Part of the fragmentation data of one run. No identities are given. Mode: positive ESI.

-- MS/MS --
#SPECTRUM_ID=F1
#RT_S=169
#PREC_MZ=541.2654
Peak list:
541.2631=100
539.2672=14
181.0515=4
219.1009=3
453.5153=2
371.0886=2
316.0473=2
359.9102=2
390.1475=2
481.2571=2
470.8014=2
446.9345=2
198.0182=2
442.0639=1
320.0765=1
347.1266=1
402.2664=1
527.3009=1
268.9366=1
524.3159=1
363.1417=1
510.9972=1

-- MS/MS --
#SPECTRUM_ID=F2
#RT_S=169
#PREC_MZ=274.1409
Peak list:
274.1375=100
272.1275=44
181.0509=20
219.0795=18
175.0868=16
254.0678=15
236.9487=14
134.0700=14
153.0106=13
255.0677=13
255.0145=12
243.1248=12
251.1226=12
123.1166=12
235.9684=11
271.1295=11
194.0979=10
151.0343=8
235.0766=8
255.2287=5
229.1704=4
126.1167=3

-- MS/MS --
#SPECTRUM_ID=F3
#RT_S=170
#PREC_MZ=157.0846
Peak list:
157.0842=100
83.0466=5
141.0966=4
102.9720=3
120.9790=3
95.0843=3
84.0813=3

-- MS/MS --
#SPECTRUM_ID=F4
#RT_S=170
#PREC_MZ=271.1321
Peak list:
234.9517=100
157.0840=79
271.1339=58
252.9666=51
200.0861=34
216.9482=33
112.0418=31
209.0300=30
255.1332=30
81.0688=29
202.1047=29
258.1761=26
166.0649=24
152.1129=12
252.1178=6
228.1225=5

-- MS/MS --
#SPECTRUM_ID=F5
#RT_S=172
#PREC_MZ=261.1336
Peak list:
179.0711=100
123.1077=64
142.0660=60
161.0092=49
196.9056=48
202.0195=45
163.0455=37
227.1312=19

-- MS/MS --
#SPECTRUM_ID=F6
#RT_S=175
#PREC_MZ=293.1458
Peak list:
293.1445=100
271.1305=22
202.1111=10
277.0967=8
157.0891=7
189.0404=7
188.1076=6
218.1026=6
251.0820=6
214.0522=5
196.0836=5
84.0808=5
107.0747=5
180.0403=5
249.1156=5
174.0741=5
123.1169=5
158.0930=4
159.0622=4
99.0468=4
232.0337=4
234.0752=4

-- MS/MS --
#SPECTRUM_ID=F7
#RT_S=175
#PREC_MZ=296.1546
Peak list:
296.1551=100
202.1132=48
216.1289=38
193.1400=37
196.0519=26
102.0903=24
233.0155=24
249.1131=23
238.0822=23
217.1259=22
224.0721=22
211.0655=22
248.0758=22
237.0936=20
159.0448=18
228.1197=18
280.2025=17
252.1585=17
277.1766=17
126.0524=15
204.0831=15
154.0609=14

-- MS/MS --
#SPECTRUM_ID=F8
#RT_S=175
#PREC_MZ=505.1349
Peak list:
505.1301=100
147.0509=15
503.2513=11
443.1637=9
503.3219=9
236.0766=9
454.2513=8
191.0678=8
271.1028=8
440.1542=8
445.1140=8
249.1065=8
489.2773=8
316.8524=8
121.0441=7
293.1336=7
177.1100=7
175.0351=7
388.8894=6
402.0998=6
483.7265=6
89.0577=6

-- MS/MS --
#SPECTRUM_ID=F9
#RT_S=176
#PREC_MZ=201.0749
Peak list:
201.0736=100
165.0946=10
121.0245=9
158.9693=8
160.9734=7
181.9858=7
143.1069=6
182.9780=6
158.1123=6
183.0038=5
188.1223=4

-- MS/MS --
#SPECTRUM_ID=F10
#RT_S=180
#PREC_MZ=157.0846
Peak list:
157.0829=100
116.9651=4
84.9613=4
149.0890=3
134.9410=3
95.0873=3

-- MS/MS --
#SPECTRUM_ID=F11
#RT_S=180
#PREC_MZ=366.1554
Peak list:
364.2475=100
304.8661=86
137.0674=81
106.0499=77
167.0385=70
331.0634=70
355.9113=66
332.1565=65
337.1576=65
279.1507=63
333.0939=61
364.1801=60
282.3267=58
329.3820=58
89.0663=58
233.1183=55
207.0995=53
340.1862=52
211.1197=52
262.0540=50
275.1525=50
337.6732=49

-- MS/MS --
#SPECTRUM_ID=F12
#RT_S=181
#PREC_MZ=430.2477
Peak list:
196.9115=100
428.2194=97
376.7686=81
384.7029=80
413.2451=75
285.1342=68
428.7136=67
387.9963=66
318.0511=64
181.0480=64
333.6614=64
165.0520=62
355.8838=62
408.0909=62
123.1189=59
93.0729=58
380.7220=57
225.0858=56
356.1392=56
342.0982=54
397.7642=53
216.1145=51

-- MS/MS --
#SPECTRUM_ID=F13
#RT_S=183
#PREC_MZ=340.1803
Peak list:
340.1775=100
338.1682=10
330.6752=5
167.0891=5
316.8803=4
316.1659=4
294.1367=4
338.1060=4
293.1357=4
207.0999=4
233.1370=3
210.0653=3
113.0608=3
89.0629=3
338.6513=3
181.0463=3
177.1136=3
204.0165=3
332.9145=3
237.0494=3
337.6839=3
313.9088=2

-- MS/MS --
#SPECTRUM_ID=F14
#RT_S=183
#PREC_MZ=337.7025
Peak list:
133.0875=100
251.0811=56
321.1206=52
89.0593=51
218.1000=47
166.1189=43
240.1107=40
173.0818=39
315.1540=38
181.0541=38
221.1342=36
322.3980=35
167.0716=33
166.0922=32
189.0424=31
131.0484=27
277.0964=26
188.1069=25
234.0718=25
233.0703=24
320.8879=24
243.1507=24

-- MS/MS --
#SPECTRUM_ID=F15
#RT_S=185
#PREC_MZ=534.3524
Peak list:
534.3568=100
323.0726=32
221.1467=28
532.2477=27
314.8525=24
181.0493=22
439.7648=22
202.1073=22
103.0759=22
496.2024=21
188.9654=20
245.1199=20
134.0889=20
315.1205=20
382.9715=19
412.1849=19
421.1778=19
517.3242=19
421.1006=18
113.0612=18
221.0935=18
488.7034=18

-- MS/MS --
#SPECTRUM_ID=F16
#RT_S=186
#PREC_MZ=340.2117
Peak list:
133.0867=100
89.0601=71
177.1135=63
283.1745=17
221.1400=14
102.0680=14
155.0984=11
327.2015=10
199.1298=8
124.0805=8
107.0721=7
134.0911=6
164.1060=5
80.0544=5
265.1661=4
239.1506=4

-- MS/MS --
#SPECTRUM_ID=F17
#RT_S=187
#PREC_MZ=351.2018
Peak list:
349.1820=100
133.0873=85
177.1153=56
89.0569=49
221.1342=32
245.0574=22
144.0764=22
184.1368=20
209.1245=18
145.0470=17
85.0414=17
314.8778=17
323.1313=17
144.0586=16
188.0967=16
300.0867=16
123.0827=16
235.9331=15
134.0865=15
328.1735=15
332.3983=15
343.1971=15

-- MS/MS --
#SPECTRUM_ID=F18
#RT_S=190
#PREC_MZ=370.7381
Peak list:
133.0862=100
89.0595=97
177.1123=53
283.1754=29
362.2268=21
178.1172=15
134.0932=13
221.1390=12
327.2018=11
265.1657=11
188.1048=9
363.2244=9
107.0684=8
287.1505=8
166.0897=7
188.1398=7
243.1515=7
151.0978=7
199.1232=6
369.2215=6
90.0632=6
102.0659=6

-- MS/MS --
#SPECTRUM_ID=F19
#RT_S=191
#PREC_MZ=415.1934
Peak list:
392.1911=100
392.6893=98
381.1982=45
251.0900=28
277.0915=21
233.0762=19
225.0624=18
189.0440=15
303.1138=15
393.1889=14
321.1163=14
347.1736=13
196.0842=12
268.0948=12
178.1188=12
383.1951=12
87.0439=11
304.1410=11
399.1226=11
157.1336=10
175.0725=10
163.0187=10

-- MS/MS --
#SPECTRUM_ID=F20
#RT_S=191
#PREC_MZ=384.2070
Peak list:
133.0862=100
384.2051=66
177.1121=56
89.0601=54
221.1379=15
283.1779=11
239.1489=9
155.1003=8
254.1404=8
327.1996=7
124.0802=6
199.1248=5
131.0690=4

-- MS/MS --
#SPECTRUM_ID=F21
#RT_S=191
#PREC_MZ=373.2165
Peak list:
137.0575=100
89.0630=76
229.8637=47
161.0621=45
181.0428=45
342.8976=39
329.1498=38
222.1519=37
280.1049=37
266.9617=35
311.9178=34
216.0386=33
357.1317=33
221.0465=32
351.2668=32
214.9204=31
291.1111=31
301.0978=30
177.1097=30
334.1136=30
133.0827=29
174.9793=28

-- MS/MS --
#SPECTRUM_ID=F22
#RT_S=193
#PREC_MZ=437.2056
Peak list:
414.2014=100
414.7001=49
403.2114=37
415.2044=26
251.0820=26
233.0721=23
403.7102=23
189.0422=19
277.0992=16
207.0542=12
404.2113=10
259.0847=8
163.0276=8
321.1215=7
370.1707=7
416.2070=6
218.0971=5
406.2118=5
234.0682=5
303.1148=4
392.1909=4
295.1087=4

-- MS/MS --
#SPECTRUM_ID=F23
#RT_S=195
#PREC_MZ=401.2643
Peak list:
134.0897=100
392.7540=76
109.0630=70
313.9548=69
386.0916=68
89.0609=65
189.0519=61
144.1104=56
321.8496=55
165.1092=54
295.0134=49
103.0399=48
191.0597=48
395.2348=48
255.1375=47
377.1720=47
254.1373=47
221.1370=46
354.1898=46
133.0882=44
381.6909=43
399.2245=43

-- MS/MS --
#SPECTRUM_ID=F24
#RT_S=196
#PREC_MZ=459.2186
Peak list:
436.2127=100
436.7166=42
425.2230=36
425.7249=32
233.0701=23
207.0550=17
277.0977=15
251.0820=13
437.2201=11
414.1965=10
428.2386=10
189.0445=10
426.2251=8
437.7139=6
321.1236=4
365.1483=4
370.1776=4

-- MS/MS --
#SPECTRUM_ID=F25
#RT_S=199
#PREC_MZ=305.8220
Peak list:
305.8206=100
218.1017=19
233.0704=17
251.0813=15
277.0977=15
262.1272=11
196.0845=7
240.1110=7
189.0475=6
207.0546=5
89.0597=5
174.0721=4
263.1344=4
183.0784=4
187.0291=4
293.1432=4
145.0223=3
267.0928=3
225.0671=3
193.0671=2
175.0813=2
295.1037=2

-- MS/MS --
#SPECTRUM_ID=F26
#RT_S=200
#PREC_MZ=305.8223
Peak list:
233.1376=100
277.1714=89
207.1088=62
251.1476=48
284.7139=43
303.1937=40
208.1122=37
231.1183=36
221.1971=35
123.1125=33
253.0958=31
209.1237=29
218.1655=28
152.0762=26
107.1145=25
304.2666=23
235.1155=22
175.0882=22
253.1541=22
195.1208=20

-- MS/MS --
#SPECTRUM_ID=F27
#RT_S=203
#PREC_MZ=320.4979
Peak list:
277.1706=100
233.1361=62
189.0925=53
196.1382=47
89.0831=45
262.1900=44
207.1117=42
139.0887=42
174.1178=34
229.1987=33
232.9895=32
261.1853=31
251.1470=29
271.6996=28
227.1891=27
316.2370=27
250.1298=26
240.1768=24
263.1803=23
160.1541=23
259.1518=22
159.1042=21

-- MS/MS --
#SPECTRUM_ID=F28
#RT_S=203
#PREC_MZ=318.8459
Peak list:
262.1945=100
189.0979=74
317.3255=68
207.1093=65
219.1707=62
158.1588=58
296.0861=54
89.0827=51
233.1351=51
243.2173=51
224.1604=48
301.1882=48
152.0994=47
181.0881=45
251.1471=44
177.0568=44
218.1530=43
268.9711=42
316.2285=39
107.0747=37
231.0570=36
204.1784=35

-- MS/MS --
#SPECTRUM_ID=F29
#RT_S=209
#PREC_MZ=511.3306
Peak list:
133.0845=100
254.1478=38
89.0611=33
505.2894=27
177.1185=20
233.7833=14
263.1285=14
305.1576=13
186.1266=12
87.0417=12
265.1732=12
276.1409=11
480.5264=11
240.1160=11
174.0689=11
324.8617=11
451.9886=11
168.1049=11
232.1411=11
295.6960=10
277.0908=10
207.1322=10

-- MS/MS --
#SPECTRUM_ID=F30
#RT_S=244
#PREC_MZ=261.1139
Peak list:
186.9214=100
211.1340=84
230.9286=83
145.0323=56
157.1022=51
215.0593=43

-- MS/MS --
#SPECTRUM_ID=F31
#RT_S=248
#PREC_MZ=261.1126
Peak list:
213.1623=100
243.1353=100
195.0443=93
220.0188=85
177.0073=79
202.0363=78
251.1150=67

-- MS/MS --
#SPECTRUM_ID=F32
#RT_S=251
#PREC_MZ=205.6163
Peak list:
167.0883=100
194.1013=83
171.0860=70
173.0651=68
176.0990=66
133.9811=61
165.1033=57
193.9884=56
203.1096=56
110.9786=49
161.0276=49
179.0719=48
146.9767=41
148.0796=27
109.0972=27
176.1909=21
159.0978=20

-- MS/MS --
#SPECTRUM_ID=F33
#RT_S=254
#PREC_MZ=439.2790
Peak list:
103.0750=100
133.0881=32
117.0964=31
124.0902=23
217.1275=19
382.8671=19
191.1264=18
319.1856=17
439.2745=17
353.8698=16
329.2057=16
262.1735=16
89.0498=15
99.0791=15
293.2280=14
437.6801=14
235.1581=14
361.2328=14
234.1804=13
283.1739=13
437.2249=13
118.0950=13

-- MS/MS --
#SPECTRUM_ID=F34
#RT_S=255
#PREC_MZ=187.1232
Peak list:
187.1224=100
170.9624=8
116.0384=6

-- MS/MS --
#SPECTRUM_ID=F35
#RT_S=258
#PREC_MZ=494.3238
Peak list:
177.1130=100
103.0748=64
133.0862=61
147.1013=40
492.2880=37
117.0906=35
221.1418=33
89.0603=29
135.0951=17
283.1788=16
129.0923=14
131.0660=14
491.2743=12
307.1779=12
166.0862=12
327.1980=12
277.0955=12
189.0426=12
199.0919=11
89.0910=11
459.2784=10
89.0749=10

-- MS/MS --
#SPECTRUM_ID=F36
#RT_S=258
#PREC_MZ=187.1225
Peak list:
187.1227=100

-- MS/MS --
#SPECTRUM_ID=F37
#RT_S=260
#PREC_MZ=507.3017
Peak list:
507.2965=100
505.2604=57
133.0850=31
103.0761=19
89.0611=16
117.0900=12
283.1731=9
124.0791=8
191.1330=7
504.7944=7
504.2899=7
221.1396=7
147.1015=7
177.1150=6
161.1192=6
239.1466=6
242.1118=5
498.6698=5
171.1167=5
219.1351=5
449.2542=5
197.0872=5

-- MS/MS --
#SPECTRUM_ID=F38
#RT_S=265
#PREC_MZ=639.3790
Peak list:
639.3709=100
103.0748=35
636.8975=19
147.1012=14
117.0909=12
161.1188=11
637.3876=8
177.1137=7
133.0872=7
191.1303=6
89.0597=5
636.3657=5
453.3184=5
173.1160=5
637.4255=4
104.0800=4
241.1576=4
131.1068=4
235.1531=4
568.2977=4
206.1323=3
205.1413=3

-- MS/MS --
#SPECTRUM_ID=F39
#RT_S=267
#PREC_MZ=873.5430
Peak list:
873.5398=100
869.5944=3
103.0743=3
870.5740=2
471.3746=2
871.5295=2
872.0333=1
631.3507=1
629.4841=1
453.3449=1
167.0727=1
454.3329=1
500.1302=1
373.1459=1
776.0930=1
713.4912=1
521.2809=1
622.3063=1
356.1633=1
602.1232=1
255.1015=1
121.0647=1

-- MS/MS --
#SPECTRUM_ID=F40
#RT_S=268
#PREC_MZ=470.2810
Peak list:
470.2773=100
103.0766=38
117.0922=27
147.1023=20
177.1144=14
133.0887=12
89.0605=11
467.8003=11
467.7673=9
468.2846=8
191.1287=6
165.1022=5
235.1508=5
304.1909=5
319.1727=5
209.1335=5
174.1149=5
173.0957=4
359.2153=4
253.1806=4
175.1392=4
150.0963=4

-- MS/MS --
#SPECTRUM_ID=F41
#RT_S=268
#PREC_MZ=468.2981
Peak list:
103.0759=100
147.1039=99
177.1119=97
133.0854=96
161.1175=95
117.0913=74
89.0586=65
224.1307=49
148.1059=35
151.0873=35
202.1209=35
407.2316=29
468.2950=27
217.1253=26
178.1142=26
235.1529=25
165.1146=24
173.0948=22
282.1748=21
403.2315=21
191.1284=21
465.2518=20

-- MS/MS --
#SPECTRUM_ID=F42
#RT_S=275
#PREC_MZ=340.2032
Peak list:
340.2032=100
145.0498=38
163.0581=37
270.1247=24
261.1177=20
143.0213=18
201.0011=17
103.0760=16
237.0217=13
161.1190=12
155.0305=12
189.0075=12
127.0355=11
171.0007=11
182.0338=10
152.0263=10
297.0260=9
98.0345=9
158.9957=8
97.0248=7
261.2056=7
261.0265=7

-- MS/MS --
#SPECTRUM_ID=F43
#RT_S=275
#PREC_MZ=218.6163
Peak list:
217.1030=100
207.1063=65
158.9969=34
189.0961=27
170.9941=24
195.0158=20
98.9757=20
198.1031=15
190.0122=15
198.1604=14
177.0105=13
85.1044=12
83.0620=11
216.1106=11
198.2012=11
113.0599=10
200.0993=10
201.0083=9
157.0895=9
198.2429=9
208.1045=8
189.0088=8

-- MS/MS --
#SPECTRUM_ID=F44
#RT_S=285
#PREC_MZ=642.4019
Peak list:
103.0753=100
117.0907=62
147.1011=43
177.1107=22
161.1171=20
89.0596=17
118.0955=15
133.0887=13
191.1288=10
235.1516=9
268.1615=9
227.1251=8
327.2067=8
199.0953=8
639.3705=8
640.3640=8
131.0707=8
131.1023=8
87.0798=7
178.1195=7
267.1760=7
395.2682=7

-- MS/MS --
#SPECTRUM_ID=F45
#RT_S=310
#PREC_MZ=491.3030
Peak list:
491.3010=100
103.0743=13
89.0601=11
488.7941=9
489.3183=9
180.1050=8
131.0694=8
117.0916=7
131.1069=6
147.0997=6
488.2889=5
177.1118=5
202.1189=5
193.1445=5
315.1732=4
175.1358=4
161.1123=4
227.1238=4
398.8520=4
133.0881=4
450.4717=3
235.1321=3

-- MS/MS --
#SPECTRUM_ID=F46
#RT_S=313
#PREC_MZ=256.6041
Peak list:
254.0997=100
245.0968=33
178.0537=21
107.0959=20
227.0924=19
189.0065=17
205.0785=17
169.0517=16
203.1130=16
239.1509=15
209.0496=14
193.0016=13
227.0747=13
240.1458=12
135.0782=11
211.8903=11
237.1897=11
219.0878=11
84.9567=11
177.0117=11
251.0554=10
237.9460=8

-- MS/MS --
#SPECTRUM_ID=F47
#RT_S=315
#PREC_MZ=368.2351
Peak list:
268.2658=100
368.2380=11
127.0418=5

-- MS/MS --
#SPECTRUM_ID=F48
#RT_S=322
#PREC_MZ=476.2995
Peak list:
476.2973=100
117.0916=22
473.2866=10
103.0745=9
133.0867=9
473.7955=7
147.1055=6
161.1170=6
474.3201=5
175.1339=4
373.2202=4
260.1582=4
131.1058=3
81.0316=3
449.2733=3
238.1459=3
177.1108=3
187.1208=3
245.1557=2
89.0589=2
236.1592=2
172.1110=2

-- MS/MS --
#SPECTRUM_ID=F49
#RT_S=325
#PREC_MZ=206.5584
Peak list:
105.0346=100
179.0028=68
197.0111=50
194.1040=41
188.9687=40
160.9879=40
106.0391=35
162.9995=34
153.0047=26
187.9356=22

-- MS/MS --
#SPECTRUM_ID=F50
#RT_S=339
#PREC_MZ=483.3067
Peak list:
483.3034=100
117.0913=14
103.0739=13
131.1077=11
481.2847=9
199.1693=7
133.0885=7
480.2955=6
89.0651=5
387.2351=5
117.1147=5
118.0926=5
99.0804=5
299.1895=4
330.6902=4
175.1278=4
216.1384=4
468.7688=4
194.1204=3
255.1694=3
296.1947=3
231.1214=3

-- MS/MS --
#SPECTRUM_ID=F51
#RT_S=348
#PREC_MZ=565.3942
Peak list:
103.0761=100
117.0903=81
147.1022=74
131.1090=46
161.1179=34
177.1087=27
191.1292=24
133.0840=23
159.1089=21
89.0591=20
391.2257=20
203.1592=16
534.3596=15
175.1322=15
323.2057=15
255.0762=15
238.1539=14
265.1715=14
369.2428=14
399.0501=14
107.0839=14
196.1219=14

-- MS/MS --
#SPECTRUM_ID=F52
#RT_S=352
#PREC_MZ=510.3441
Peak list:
117.0902=100
131.1075=68
161.1177=43
147.0996=41
103.0771=36
101.0599=35
507.5004=29
216.1255=18
109.1012=17
156.0799=16
303.1926=14
81.0345=14
133.0855=13
259.1555=13
237.1726=12
270.1771=11
235.1511=11
233.0735=11
191.0485=11
433.2665=11
247.1560=10
267.1763=10

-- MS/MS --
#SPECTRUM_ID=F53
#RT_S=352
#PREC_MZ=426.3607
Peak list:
426.3605=100
307.2661=29
308.2676=12
424.1814=9
103.0743=6
385.1509=5
423.1794=5
405.1615=5
307.3104=4
373.1488=4
303.3149=4
113.1365=4
345.1951=4
399.8764=4
404.1891=4
352.8737=3
406.1611=3
277.0026=3
242.8997=3
251.2124=3
391.6926=3
415.2493=3

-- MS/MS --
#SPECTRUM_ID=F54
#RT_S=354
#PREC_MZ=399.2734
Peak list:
399.2720=100
296.2956=32
297.2986=4
397.2667=2

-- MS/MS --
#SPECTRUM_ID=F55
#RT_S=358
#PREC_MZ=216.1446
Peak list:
142.0153=100
179.1397=77
180.0563=77
200.8776=60

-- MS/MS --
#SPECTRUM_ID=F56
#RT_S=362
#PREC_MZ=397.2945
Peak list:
397.2939=100
296.3017=93
166.0775=29
179.0081=28
389.1909=28
117.0919=25
342.8334=24
377.1823=24
287.1210=24
351.1913=23
395.2527=23
333.1553=20
331.2184=19
199.0691=19
273.0746=18
344.1987=18
326.2038=17
355.2863=17
192.1016=17
244.1613=17
289.1289=16
361.2476=15

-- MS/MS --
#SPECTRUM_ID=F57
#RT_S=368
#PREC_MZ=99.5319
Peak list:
99.5327=100
90.5243=46
88.0197=42

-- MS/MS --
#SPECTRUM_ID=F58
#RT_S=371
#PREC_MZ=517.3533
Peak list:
117.0927=100
515.3658=44
309.2756=43
177.1146=42
245.1548=39
161.1152=38
517.3529=36
89.0627=30
507.4878=27
133.0883=25
329.2084=24
103.0747=23
515.0416=23
233.0698=22
209.1391=19
325.2189=19
433.2873=18
498.1535=18
188.1019=18
414.7076=18
478.7849=17
357.2284=17

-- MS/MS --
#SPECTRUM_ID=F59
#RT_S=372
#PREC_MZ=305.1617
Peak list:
305.1585=100
280.1356=10
303.1847=8
293.1848=8

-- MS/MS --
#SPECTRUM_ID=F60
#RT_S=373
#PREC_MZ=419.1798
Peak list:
419.1776=100
401.1646=31
277.0065=30
366.0282=27
341.2692=25
383.1595=25
384.1523=19
294.8801=18
102.0718=18
272.2078=18
316.8517=17
333.0727=17
376.1669=17
239.1511=17
228.9981=16
261.1029=15
309.2826=15
403.1820=15
366.1341=14
259.0878=14
222.9212=14
365.1585=13

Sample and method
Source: Homo sapiens
Mass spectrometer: maXis
Material: facial skin swab
Clinical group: healthy
Method: C18 reverse phase, ESI positive, maXis
Extract: ethanol-water 1:1
Study: Shiseido skin samples
Keywords: skin, beauty products
Accession: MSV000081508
